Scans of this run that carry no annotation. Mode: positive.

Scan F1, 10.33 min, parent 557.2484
227.129 22
239.238 27
313.276 999
314.279 195
329.270 22
331.286 236
332.290 54
367.177 24
381.156 23
391.177 32
407.173 29
414.215 30
425.183 34
442.210 24
444.225 20
521.205 29
521.241 31
523.185 29
523.220 28
525.200 23
539.215 35
539.252 22
539.291 88
540.295 23
541.195 26
541.231 22

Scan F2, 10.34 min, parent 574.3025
176.970 39
313.276 621
314.279 67
329.271 42
331.286 999
332.290 229
537.200 40
537.237 42
539.216 49
539.292 268
540.295 77
557.226 40
557.240 39
557.303 40
557.393 44
559.221 50

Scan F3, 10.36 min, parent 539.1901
176.969 198
239.238 580
257.249 267
313.276 999
475.163 161
487.199 203
489.179 242
489.215 239
491.157 187
491.194 230
503.194 313
503.231 302
505.174 358
505.210 440
505.246 229
507.188 331
507.225 192
519.189 156
519.225 206
521.205 411
521.241 296
523.184 291
523.220 474
523.256 164
525.199 209
525.235 267
537.200 252
537.237 219

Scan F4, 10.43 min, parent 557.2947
178.100 157
239.238 30
313.276 999
314.279 185
331.286 262
332.290 50
521.204 24
523.220 22
539.216 24
539.291 85
540.295 26

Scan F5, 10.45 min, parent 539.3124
176.970 238
178.100 549
191.002 223
239.238 999
257.249 454
313.276 590
332.290 388
487.198 284
489.178 332
491.157 246
491.194 316
493.209 216
503.194 301
503.230 266
505.174 335
505.210 546
505.246 241
507.189 392
507.225 272
519.226 239
521.169 200
521.205 454
521.241 371
523.184 333
523.220 507
523.257 277
525.200 297
537.200 217

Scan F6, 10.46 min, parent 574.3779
176.970 24
178.100 24
313.276 444
314.279 94
331.286 999
332.289 208
537.236 32
539.215 24
539.291 228
540.295 70
557.226 24
557.242 23
557.302 40
559.220 32

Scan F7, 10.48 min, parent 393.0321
149.024 116
271.135 91
299.130 110
301.145 87
313.145 100
315.125 76
315.161 117
317.140 142
327.146 78
327.161 89
329.140 82
331.156 168
331.286 141
333.135 97
333.171 75
341.140 89
343.156 92
345.135 189
345.172 157
349.166 105
357.171 125
359.151 205
359.187 122
361.130 138
361.167 116
362.162 80
363.146 159
373.167 87
375.146 171
375.182 225
376.186 85
377.126 82
377.162 342
377.198 147
391.178 150
391.225 999

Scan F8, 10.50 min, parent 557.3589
239.238 33
313.276 999
314.279 181
331.286 259
332.290 55
421.188 27
425.183 24
521.205 20
523.220 23
539.216 21
539.292 88
540.294 21
555.412 68

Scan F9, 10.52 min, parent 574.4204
176.969 20
313.276 629
314.279 96
331.286 999
332.290 196
537.236 22
539.291 232
540.295 58
555.412 22
557.302 33
559.222 20

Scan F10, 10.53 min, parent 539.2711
176.969 162
180.099 189
191.002 228
239.238 999
240.242 188
257.249 504
265.039 170
313.276 631
314.279 488
331.286 788
473.183 213
487.199 230
489.178 313
489.215 289
491.194 264
503.194 232
503.230 299
505.174 322
505.210 474
505.246 236
507.190 308
507.225 293
519.224 190
521.204 509
521.240 313
523.184 256
523.220 463
523.257 179
525.199 284
525.236 175
537.199 184
537.236 188
539.269 195

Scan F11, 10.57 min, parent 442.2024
175.134 506
233.176 319
251.187 103
291.218 75
359.151 60
363.146 112
363.182 61
373.131 59
375.146 103
375.182 86
377.125 97
377.161 89
379.177 55
381.156 65
391.141 142
391.178 141
393.120 76
393.157 207
395.136 103
395.172 104
405.157 108
405.193 127
407.172 183
407.209 96
409.152 184
409.188 207
411.167 65
423.167 155
423.204 148
425.147 93
425.183 224
425.219 75
425.313 999
426.317 227
427.162 126
427.199 131

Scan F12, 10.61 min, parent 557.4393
237.114 25
239.238 31
288.291 840
313.276 999
314.279 204
331.286 268
332.290 56
539.292 88
540.295 24

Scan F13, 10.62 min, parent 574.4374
288.291 473
313.276 398
314.279 65
331.286 999
332.290 178
539.291 210
540.295 53
557.302 41
559.221 20

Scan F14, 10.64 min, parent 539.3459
150.822 55
176.969 26
180.099 39
191.002 43
239.238 226
240.242 46
257.249 89
265.039 51
288.288 132
288.292 999
313.276 126
314.279 41
331.286 57
355.286 36
487.199 36
489.178 45
489.215 34
491.194 35
493.173 31
503.194 26
503.230 58
505.174 42
505.209 59
505.246 47
506.213 28
507.189 63
507.226 52
519.225 26
521.205 62
521.241 59
523.184 45
523.220 72
523.257 48
525.199 33
525.236 29
537.199 33

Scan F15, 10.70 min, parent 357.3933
240.234 999
241.237 183
288.291 639

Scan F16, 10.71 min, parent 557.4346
239.238 28
240.234 21
313.276 999
314.279 193
331.286 261
332.290 53
539.291 80
540.295 22

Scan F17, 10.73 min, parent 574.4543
313.276 449
314.279 81
331.286 999
332.290 202
539.291 231
540.295 60
557.302 36

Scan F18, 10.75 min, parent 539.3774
176.969 100
180.099 150
191.002 173
209.013 96
239.238 999
240.242 165
257.249 404
265.039 158
313.276 598
314.279 166
331.286 500
332.290 418
355.286 119
487.199 88
489.179 136
489.214 107
491.158 99
491.194 138
493.173 106
503.194 126
503.230 129
505.173 132
505.210 213
505.246 157
507.189 153
507.225 170
519.225 110
521.205 191
521.241 199
523.184 142
523.220 240
523.256 138
525.199 141
525.235 111
537.236 95

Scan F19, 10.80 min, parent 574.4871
288.291 26
313.276 452
314.279 87
331.286 999
332.290 200
333.293 20
539.291 240
540.295 67
557.302 40

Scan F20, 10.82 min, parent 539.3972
166.145 27
176.969 31
180.099 43
191.002 53
239.238 318
240.242 58
257.249 138
258.252 25
265.039 45
288.291 31
313.276 186
331.286 999
332.290 172
355.286 40
487.199 29
489.178 40
489.215 37
491.194 50
493.209 29
503.230 46
505.174 35
505.209 63
505.245 45
507.188 40
507.226 46
519.225 28
519.261 27
521.205 48
521.241 61
523.184 36
523.220 72
523.257 27
525.199 32
525.236 42
537.235 30

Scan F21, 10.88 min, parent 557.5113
288.291 999
289.295 188
290.298 34
313.276 569
314.279 114
331.286 150
332.290 31
539.292 47

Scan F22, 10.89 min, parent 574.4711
150.822 22
288.291 999
290.298 27
313.276 170
314.279 35
331.286 385
332.290 74
539.291 88
540.295 25

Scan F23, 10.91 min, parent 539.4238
180.099 120
191.002 184
239.238 999
240.242 209
257.249 377
265.039 140
288.291 522
313.276 549
314.279 97
331.286 269
355.287 114
473.183 113
475.199 112
485.220 93
487.199 94
489.178 144
489.215 139
491.194 194
491.230 108
493.174 107
493.210 101
503.194 132
503.230 187
505.173 106
505.210 266
505.246 178
507.189 172
507.225 175
521.205 195
521.241 247
523.184 161
523.221 234
523.257 117
525.199 135
525.236 119
537.236 134

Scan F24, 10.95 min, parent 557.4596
239.238 29
313.276 999
314.279 180
331.286 261
332.290 54
539.292 105
540.295 24

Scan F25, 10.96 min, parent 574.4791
313.276 742
314.279 80
331.286 999
332.290 215
539.215 21
539.291 233
540.295 62
557.302 40

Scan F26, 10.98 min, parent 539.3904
176.970 106
180.099 118
191.002 180
239.238 999
240.242 147
257.249 444
265.039 142
313.276 506
332.290 420
355.286 132
471.204 101
473.183 116
489.178 124
489.214 153
491.157 108
491.194 238
491.230 103
493.210 118
503.194 138
503.230 216
505.174 111
505.210 358
505.246 198
507.189 186
507.225 239
507.261 136
519.225 112
521.205 223
521.241 298
523.184 167
523.220 237
523.257 200
525.199 116
525.236 170
537.199 109
537.401 193

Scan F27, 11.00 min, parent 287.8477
160.977 698
162.975 430
171.103 311
176.970 110
186.993 184
188.990 150
209.118 127
213.113 99
222.970 341
223.134 144
224.967 999
226.964 131
231.139 111
237.113 117
239.129 108
239.238 149
241.108 521
268.265 568
269.268 105
273.135 93
286.276 174

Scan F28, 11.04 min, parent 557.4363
213.113 87
239.238 30
313.276 999
314.279 178
331.286 258
332.290 52
539.292 86
540.295 23
555.331 42

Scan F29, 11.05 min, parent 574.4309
313.276 669
314.279 69
331.286 999
332.290 217
539.291 231
540.295 69
557.302 64
559.257 22
572.397 21

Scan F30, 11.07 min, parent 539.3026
176.970 86
180.099 88
191.002 139
239.238 613
240.242 95
257.249 231
265.039 96
313.275 989
314.279 135
331.286 999
332.289 356
355.286 91
475.199 105
489.178 99
489.214 142
491.194 169
493.209 131
503.231 123
503.266 110
505.210 245
505.246 181
507.188 150
507.225 142
519.226 92
520.227 84
521.205 178
521.241 245
521.277 100
523.185 89
523.220 239
523.256 145
525.199 118
525.235 121
537.199 108
537.235 92
537.401 83

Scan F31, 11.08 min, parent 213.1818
153.092 999
154.095 88
163.076 142
165.092 57
176.969 47
179.108 54
181.087 319
195.139 53
199.098 85
211.095 52

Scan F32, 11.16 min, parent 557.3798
239.238 32
251.129 69
313.276 999
314.279 201
316.323 33
317.326 165
331.286 258
332.290 56
509.205 21
521.205 28
521.241 28
523.220 32
539.216 31
539.252 21
539.291 85
541.231 28

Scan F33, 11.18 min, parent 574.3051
176.969 33
261.111 30
313.276 470
314.279 87
331.286 999
332.290 208
523.220 25
525.200 29
539.291 252
540.295 57
541.247 30
555.247 25
557.227 33
557.239 31
557.302 41
559.257 32
572.397 77

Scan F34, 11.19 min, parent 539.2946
176.970 55
239.238 116
257.249 65
313.276 99
331.286 420
332.289 84
489.214 70
491.194 76
493.173 48
493.209 53
503.194 52
503.230 104
503.267 59
505.210 111
505.246 117
506.212 52
507.189 85
507.225 91
519.224 54
521.205 74
521.241 109
521.277 53
523.184 54
523.220 124
523.256 95
525.236 76
525.271 51
537.199 49
537.236 60
539.291 999

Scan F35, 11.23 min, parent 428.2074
156.176 87
157.183 85
158.191 70
214.111 270
271.321 414
335.151 83
349.130 79
349.167 105
351.146 71
351.182 79
353.162 71
359.151 81
361.167 91
363.146 115
363.182 125
377.162 190
377.198 116
379.141 117
379.177 245
381.157 166
381.193 89
391.177 147
391.214 67
393.157 101
393.193 178
395.172 178
395.209 134
409.152 87
409.188 212
409.225 68
411.167 176
411.204 225
413.146 70
413.183 148
426.206 999

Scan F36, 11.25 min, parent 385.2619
176.969 42
268.265 999
269.268 170
271.321 39
305.140 37
307.156 43
309.135 44
319.156 37
321.135 40
321.172 51
323.151 42
333.172 44
335.115 37
335.151 99
335.187 36
337.130 88
337.166 68
339.146 60
349.167 58
351.146 86
351.182 59
353.162 43
367.141 61
367.177 106
367.214 35
369.156 72
369.193 69

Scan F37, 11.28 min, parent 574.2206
158.161 31
176.969 27
313.276 91
316.286 28
316.323 999
317.326 559
318.330 72
331.286 220
332.290 38
523.220 25
525.200 27
539.291 63
555.248 23

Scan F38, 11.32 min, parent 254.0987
198.082 999
199.079 26
199.085 100
200.078 55

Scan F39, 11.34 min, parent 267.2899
182.051 24
193.123 22
198.082 32
200.078 341
207.139 31
235.134 40
249.150 35
254.145 791
255.148 999

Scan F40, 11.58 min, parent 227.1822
149.097 122
167.108 999
168.111 98
177.092 62
195.103 138
213.113 38

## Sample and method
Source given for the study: environmental samples
Method: laboratory 23
Extract: PPL solid-phase extraction
Material: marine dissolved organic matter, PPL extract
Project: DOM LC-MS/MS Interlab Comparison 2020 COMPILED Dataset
